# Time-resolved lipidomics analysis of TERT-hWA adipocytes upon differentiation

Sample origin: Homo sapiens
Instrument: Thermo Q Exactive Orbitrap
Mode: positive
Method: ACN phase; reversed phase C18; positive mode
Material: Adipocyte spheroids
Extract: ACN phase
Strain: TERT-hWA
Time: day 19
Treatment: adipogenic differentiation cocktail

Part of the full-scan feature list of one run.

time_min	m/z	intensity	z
0.23	276.2327	1.3e4	-
0.23	305.9125	1.0e4	-
0.32	316.1757	1.1e4	-
0.37	278.2694	1.2e4	-
0.41	348.2024	1.1e4	-
0.41	356.2796	1.1e4	-
0.41	352.2489	1.0e4	-
0.50	257.1000	1.4e4	-
0.50	313.1621	1.2e4	-
0.50	332.9367	1.1e4	-
0.50	252.1598	1.0e4	-
0.55	462.1475	2.0e4	-
0.55	537.1666	1.5e4	-
0.55	632.8021	1.4e4	-
0.55	256.1548	1.2e4	-
0.55	379.3615	1.1e4	-
0.55	303.2318	1.1e4	-
0.59	360.2089	1.7e4	-
0.81	608.3860	1.8e5	-
0.81	613.3415	1.8e5	-
0.81	652.4123	1.2e5	-
0.86	403.2313	1.5e5	-
0.86	361.2203	1.4e5	-
0.86	313.1623	1.3e5	-
0.86	293.1362	1.2e5	-
0.86	307.1520	1.1e5	-
0.86	294.1548	1.0e5	-
0.86	285.1310	9.5e4	-
0.86	313.2352	6.6e4	-
0.90	281.1728	1.6e5	-
0.90	266.1730	1.5e5	-
0.90	284.9614	1.3e5	-
0.90	286.9584	1.1e5	-
0.90	296.2435	1.1e5	-
0.90	337.1986	1.1e5	-
0.90	297.1677	9.7e4	-
0.90	311.2560	6.5e4	-
0.95	377.2302	1.7e5	-
0.95	263.1622	1.1e5	-
0.95	319.1878	7.6e4	-
0.95	351.2146	7.5e4	-
0.99	253.1801	1.2e5	-
0.99	298.2379	1.2e5	-
0.99	275.1623	1.0e5	-
0.99	270.2066	9.4e4	-
0.99	307.1884	8.7e4	-
0.99	321.2046	7.2e4	-
1.04	277.1422	1.3e5	-
1.04	258.2068	1.2e5	-
1.04	309.2044	9.0e4	-
1.04	281.2112	8.9e4	-
1.04	272.2224	8.3e4	-
1.04	310.2374	6.2e4	-
1.04	335.2201	6.1e4	-
1.04	265.1792	5.7e4	-
1.04	289.1783	5.7e4	-
1.04	256.1910	5.5e4	-
1.04	327.1930	4.8e4	-
1.04	359.2195	4.3e4	-
1.08	299.1832	1.9e5	-
1.08	322.2589	1.0e5	-
1.08	286.2380	9.4e4	-
1.08	255.1958	8.2e4	-
1.08	302.2330	7.1e4	-
1.08	283.1904	7.0e4	-
1.08	377.2091	6.0e4	-
1.08	311.2207	5.4e4	-
1.08	319.2256	5.3e4	-
1.08	284.2223	5.0e4	-
1.08	285.2054	4.4e4	-
1.08	326.2326	4.3e4	-
1.08	254.2117	4.2e4	-
1.13	266.2328	1.5e5	-
1.13	516.3353	1.3e5	-
1.13	311.1843	1.2e5	-
1.13	294.2641	1.2e5	-
1.13	386.2541	9.1e4	-
1.13	382.2959	4.2e4	-
1.13	298.2015	3.9e4	-
1.13	297.2051	3.8e4	-
1.17	340.7936	9.0e4	-
1.17	456.7118	7.9e4	-
1.17	303.1947	6.1e4	-
1.17	514.6702	5.5e4	-
1.17	454.7142	5.4e4	-
1.17	354.2641	5.3e4	-
1.17	275.2006	4.3e4	-
1.22	279.1956	1.6e5	-
1.22	338.2692	1.3e5	-
1.22	356.2797	1.1e5	-
1.22	303.2320	1.1e5	-
1.22	314.2326	1.1e5	-
1.22	338.7966	9.4e4	-
1.22	342.2277	9.1e4	-
1.22	269.1745	8.1e4	-
1.22	342.2641	8.1e4	-
1.22	334.2953	7.7e4	-
1.22	340.2488	6.4e4	-
1.22	398.7525	6.1e4	-
1.22	295.2269	5.0e4	-
